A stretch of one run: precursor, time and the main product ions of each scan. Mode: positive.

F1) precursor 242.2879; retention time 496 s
113.022 (9), 129.053 (6), 145.046 (5), 179.147 (5), 224.130 (5), 225.118 (10), 242.288 (100)

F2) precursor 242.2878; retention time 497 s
77.010 (6), 86.110 (8), 105.070 (8), 111.045 (8), 113.025 (12), 129.050 (17), 145.050 (8), 201.087 (10), 242.286 (100)

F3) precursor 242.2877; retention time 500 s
81.065 (6), 85.110 (5), 129.054 (14), 142.165 (7), 147.047 (11), 157.096 (7), 160.078 (6), 163.099 (9), 167.087 (5), 193.766 (6), 199.227 (6), 207.137 (8), 242.288 (100)

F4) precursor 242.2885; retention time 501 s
77.011 (5), 79.032 (7), 85.110 (10), 113.025 (4), 129.054 (10), 144.092 (6), 151.831 (8), 185.109 (5), 202.111 (4), 242.289 (100)

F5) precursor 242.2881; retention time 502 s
81.039 (8), 108.091 (7), 111.037 (7), 129.057 (14), 129.073 (7), 130.052 (15), 131.022 (10), 145.051 (12), 146.048 (5), 226.108 (6), 227.121 (7), 242.287 (100)

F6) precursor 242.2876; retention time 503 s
81.041 (8), 85.108 (7), 111.042 (13), 119.008 (5), 127.038 (6), 129.053 (22), 130.052 (6), 132.048 (5), 134.070 (5), 134.089 (8), 145.047 (6), 156.176 (3), 240.148 (6), 242.289 (100)

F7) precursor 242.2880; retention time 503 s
79.066 (7), 93.043 (7), 111.042 (7), 112.081 (6), 113.026 (11), 129.054 (5), 131.036 (11), 145.045 (7), 160.090 (7), 174.160 (4), 174.186 (3), 183.933 (7), 202.128 (4), 226.105 (6), 242.287 (100)

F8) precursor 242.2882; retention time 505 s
81.063 (4), 85.109 (6), 95.013 (7), 111.043 (9), 114.024 (4), 129.035 (8), 129.053 (26), 130.051 (5), 131.032 (3), 145.049 (10), 155.045 (4), 185.098 (9), 187.100 (4), 200.126 (4), 212.083 (7), 242.289 (100)

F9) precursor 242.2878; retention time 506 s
90.981 (6), 104.999 (4), 111.042 (5), 112.042 (7), 122.906 (12), 129.029 (7), 129.053 (5), 130.009 (4), 176.100 (4), 201.143 (5), 207.132 (6), 223.161 (5), 225.136 (5), 242.291 (100)

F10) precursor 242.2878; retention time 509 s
85.099 (5), 86.115 (4), 111.043 (10), 115.017 (5), 129.054 (17), 144.073 (7), 145.047 (6), 199.231 (5), 201.110 (4), 203.101 (3), 207.128 (4), 242.289 (100)

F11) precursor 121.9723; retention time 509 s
79.062 (33), 82.073 (39), 83.065 (42), 98.960 (44), 106.075 (61), 121.975 (100)

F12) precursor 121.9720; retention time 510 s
81.077 (26), 83.066 (100), 98.964 (30), 105.079 (56), 106.074 (37), 107.068 (26), 121.972 (54)

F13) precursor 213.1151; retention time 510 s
83.094 (8), 95.056 (10), 119.062 (20), 131.032 (10), 146.085 (8), 155.065 (5), 195.094 (23), 213.119 (100)

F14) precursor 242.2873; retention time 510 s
75.036 (9), 85.101 (16), 85.120 (14), 96.011 (7), 107.975 (10), 111.040 (6), 129.054 (19), 133.982 (11), 146.047 (9), 147.036 (6), 185.082 (11), 201.115 (6), 217.174 (9), 242.286 (100)

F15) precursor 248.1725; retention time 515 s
83.071 (3), 97.084 (5), 107.065 (2), 108.073 (4), 116.055 (3), 124.093 (100), 125.098 (19), 127.064 (3), 148.095 (4), 149.095 (6), 165.116 (10), 206.144 (4), 230.144 (3), 248.170 (3)

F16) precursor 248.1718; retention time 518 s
83.067 (3), 107.067 (9), 108.073 (3), 118.074 (3), 124.092 (100), 125.098 (7), 137.076 (3), 138.116 (1), 148.092 (19), 163.100 (2), 165.116 (11), 176.128 (3), 189.116 (3), 206.148 (2), 219.128 (2)

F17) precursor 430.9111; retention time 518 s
90.984 (100), 121.065 (6), 121.103 (7), 148.088 (7), 158.958 (8), 184.890 (6), 187.084 (6), 226.953 (49), 249.103 (13), 258.168 (8), 261.136 (6), 321.150 (10), 349.110 (5)

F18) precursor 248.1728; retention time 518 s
107.068 (12), 108.069 (5), 124.092 (100), 125.094 (13), 148.034 (5), 148.094 (24), 149.099 (3), 165.093 (5), 165.111 (6), 166.124 (6), 189.116 (7), 206.140 (4), 230.147 (3)

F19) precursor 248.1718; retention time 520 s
83.064 (4), 107.041 (3), 107.066 (11), 108.071 (3), 124.092 (100), 125.092 (4), 148.092 (21), 149.091 (6), 165.118 (13), 166.118 (3), 189.122 (2), 203.112 (2), 205.149 (2), 206.141 (2)

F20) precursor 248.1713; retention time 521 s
83.067 (15), 84.053 (3), 107.068 (10), 124.093 (100), 125.098 (6), 125.938 (1), 126.094 (3), 148.092 (32), 149.092 (4), 165.115 (5), 187.128 (3), 189.119 (4), 206.152 (6), 248.172 (3)

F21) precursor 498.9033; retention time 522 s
81.079 (8), 87.053 (16), 90.984 (100), 101.077 (10), 105.050 (8), 125.007 (10), 133.109 (9), 158.970 (20), 171.117 (10), 184.896 (18), 195.004 (8), 205.003 (5), 221.140 (8), 226.958 (14), 282.876 (7), 300.894 (9), 304.046 (5), 313.285 (7), 318.883 (9), 328.292 (6), 337.278 (6), 340.883 (12), 342.694 (4), 343.229 (7), 457.263 (12), 460.257 (6), 495.578 (4), 496.248 (7)

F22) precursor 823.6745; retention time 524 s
81.075 (10), 83.093 (20), 86.103 (32), 93.078 (8), 95.092 (15), 97.071 (5), 121.106 (5), 124.939 (8), 125.005 (13), 135.121 (4), 142.956 (6), 145.062 (4), 146.988 (13), 167.983 (4), 184.077 (100), 185.080 (14), 311.256 (3), 437.212 (4), 461.212 (5), 547.474 (5), 548.474 (4), 549.474 (4), 551.496 (4), 623.335 (4), 640.589 (5), 763.551 (5), 764.582 (4), 823.678 (36)

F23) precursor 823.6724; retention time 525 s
81.077 (7), 83.093 (4), 86.104 (24), 93.078 (5), 95.092 (9), 97.106 (5), 98.991 (3), 107.090 (7), 121.107 (9), 122.116 (3), 125.006 (6), 135.120 (8), 146.989 (6), 150.020 (4), 167.981 (6), 184.078 (100), 194.999 (4), 226.959 (7), 264.270 (6), 547.468 (8), 548.472 (5), 549.481 (5), 569.447 (12), 642.593 (6), 754.509 (5), 764.587 (4), 817.496 (3), 819.540 (4)

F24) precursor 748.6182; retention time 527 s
81.079 (2), 86.103 (18), 87.107 (2), 104.114 (2), 125.006 (16), 184.077 (100), 185.082 (6), 186.086 (1), 748.609 (2)

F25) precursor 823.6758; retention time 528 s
79.063 (4), 81.077 (5), 85.108 (4), 86.104 (30), 87.108 (3), 95.091 (7), 96.093 (3), 98.991 (5), 104.086 (3), 107.094 (2), 110.110 (2), 111.123 (2), 125.004 (16), 125.101 (3), 133.095 (2), 135.123 (3), 146.986 (6), 155.092 (2), 164.152 (2), 173.028 (2), 184.077 (100), 185.078 (8), 208.004 (5), 234.973 (2), 270.043 (2), 308.098 (2), 547.482 (3), 823.671 (21)

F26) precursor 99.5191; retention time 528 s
76.936 (4), 87.007 (9), 88.011 (38), 89.011 (8), 92.954 (4), 97.016 (100), 98.013 (18)

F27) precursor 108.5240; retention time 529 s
79.004 (11), 84.013 (9), 87.015 (11), 88.012 (18), 93.019 (20), 97.015 (100), 98.014 (14), 106.021 (41)

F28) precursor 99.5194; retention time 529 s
74.947 (3), 84.953 (2), 87.990 (5), 88.012 (49), 89.012 (5), 92.954 (9), 94.009 (6), 97.017 (100), 97.079 (5), 98.013 (7)

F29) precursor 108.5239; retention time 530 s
75.008 (16), 78.992 (5), 79.006 (16), 84.014 (14), 84.957 (9), 88.015 (24), 89.008 (14), 92.898 (19), 92.955 (9), 93.012 (12), 94.954 (18), 96.017 (12), 96.993 (7), 97.016 (100), 97.127 (7), 98.013 (18), 98.945 (7), 99.952 (7), 100.033 (13), 101.955 (14), 102.960 (9), 106.018 (28)

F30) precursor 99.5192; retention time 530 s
74.944 (7), 77.004 (6), 86.950 (7), 88.011 (47), 92.954 (11), 93.963 (4), 94.005 (4), 97.017 (100), 98.016 (28)

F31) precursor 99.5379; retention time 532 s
74.946 (3), 86.011 (6), 88.012 (25), 88.030 (7), 92.956 (25), 94.005 (5), 97.016 (100), 98.012 (28)

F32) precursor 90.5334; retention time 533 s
77.021 (32), 83.001 (22), 86.031 (51), 87.009 (50), 87.037 (36), 88.031 (100)

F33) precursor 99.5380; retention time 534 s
74.944 (9), 74.981 (21), 76.872 (14), 87.023 (23), 88.011 (43), 96.018 (17), 97.016 (100), 97.036 (30), 97.097 (6), 98.007 (21)

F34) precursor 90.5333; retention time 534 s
74.948 (19), 77.022 (40), 79.011 (24), 79.027 (100), 80.042 (15), 86.030 (16), 87.013 (25), 88.011 (45), 88.032 (76)

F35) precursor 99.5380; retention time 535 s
74.945 (8), 76.004 (7), 79.007 (8), 79.026 (6), 80.004 (5), 86.028 (4), 87.012 (25), 88.012 (25), 88.029 (22), 89.009 (11), 90.957 (24), 94.907 (7), 96.018 (12), 97.017 (100), 97.048 (5), 98.015 (28)

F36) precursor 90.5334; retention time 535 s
79.025 (50), 86.016 (31), 88.011 (100)

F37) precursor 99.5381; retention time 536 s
74.948 (7), 76.941 (7), 87.011 (24), 88.012 (31), 88.029 (16), 88.989 (8), 89.011 (13), 90.954 (23), 92.958 (14), 94.930 (5), 95.994 (8), 96.016 (57), 97.017 (100), 97.120 (6), 98.017 (33)

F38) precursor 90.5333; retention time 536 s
79.027 (47), 86.027 (20), 87.011 (19), 88.030 (100), 89.008 (21)

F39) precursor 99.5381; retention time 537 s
74.946 (11), 74.984 (5), 77.001 (7), 77.025 (8), 79.006 (17), 84.963 (5), 86.025 (10), 86.939 (5), 87.011 (80), 88.012 (30), 88.029 (34), 89.009 (10), 90.954 (21), 92.953 (8), 95.994 (6), 96.017 (72), 96.126 (10), 97.016 (100), 98.013 (25), 98.033 (10)

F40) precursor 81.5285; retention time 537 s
74.982 (3), 76.347 (3), 76.523 (100), 76.689 (2), 77.028 (3), 77.214 (1), 77.519 (3), 78.824 (3), 79.024 (3)

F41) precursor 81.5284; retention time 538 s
76.384 (2), 76.524 (100), 76.753 (1), 77.024 (3), 77.522 (10), 77.807 (3), 79.027 (3)

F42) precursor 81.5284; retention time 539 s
74.984 (4), 76.523 (100), 76.781 (1), 77.521 (3), 79.025 (4)

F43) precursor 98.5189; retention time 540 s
74.943 (2), 84.011 (5), 87.012 (54), 87.079 (5), 88.008 (2), 88.029 (10), 88.960 (5), 90.955 (36), 91.957 (3), 93.953 (4), 95.039 (4), 96.016 (100), 97.016 (31)

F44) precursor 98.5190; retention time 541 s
75.006 (11), 78.001 (5), 86.016 (10), 87.012 (98), 88.012 (19), 88.031 (9), 88.960 (4), 90.955 (41), 95.015 (14), 96.016 (100), 97.016 (31)

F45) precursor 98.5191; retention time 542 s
75.005 (4), 78.009 (6), 81.942 (6), 84.008 (10), 86.012 (8), 87.012 (100), 87.120 (5), 88.013 (21), 88.032 (13), 90.955 (33), 94.014 (5), 96.016 (94), 97.017 (15)

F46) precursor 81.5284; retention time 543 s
76.523 (100), 76.816 (2), 76.976 (1), 77.527 (4), 79.026 (9)

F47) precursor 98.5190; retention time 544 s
75.007 (14), 78.007 (17), 82.951 (2), 84.012 (10), 85.009 (3), 86.013 (7), 86.988 (5), 87.012 (77), 88.008 (4), 88.029 (4), 88.958 (3), 90.938 (3), 90.954 (20), 90.997 (5), 96.016 (100), 97.017 (20)

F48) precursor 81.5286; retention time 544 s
77.024 (51), 77.976 (38), 79.003 (60), 79.027 (100)

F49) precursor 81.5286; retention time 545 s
76.492 (4), 76.523 (100), 77.522 (6), 77.542 (3), 79.026 (6)

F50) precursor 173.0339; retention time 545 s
79.003 (17), 84.968 (43), 89.947 (9), 90.908 (10), 90.952 (12), 97.014 (17), 99.009 (43), 102.973 (8), 104.016 (27), 107.950 (8), 108.972 (15), 108.991 (8), 116.981 (8), 117.019 (13), 117.953 (8), 118.950 (18), 122.026 (95), 125.006 (7), 125.153 (7), 125.869 (8), 125.962 (8), 127.003 (24), 131.980 (18), 132.009 (69), 141.966 (10), 148.996 (8), 150.018 (100), 167.969 (9)

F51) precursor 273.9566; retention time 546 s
84.969 (62), 102.979 (18), 165.932 (14), 167.924 (16), 176.903 (16), 176.951 (11), 182.934 (13), 186.933 (11), 191.942 (13), 192.091 (11), 192.952 (14), 203.012 (13), 203.957 (18), 204.951 (24), 208.961 (11), 213.943 (11), 216.947 (31), 219.905 (15), 225.133 (11), 226.969 (16), 228.971 (14), 230.940 (18), 233.971 (11), 234.956 (100), 235.954 (16), 250.948 (13), 252.971 (36), 261.900 (14)

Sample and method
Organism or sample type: Mus musculus
Mass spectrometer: impact
Extract: organic (dichloromethane:methanol 3:1)
Treatment: Leishmania major infection
Material: ear tissue, lesion-adjacent edge or matched edge
Time: 8 weeks post-infection
Study: Leishmania major ear infection Apr 2017
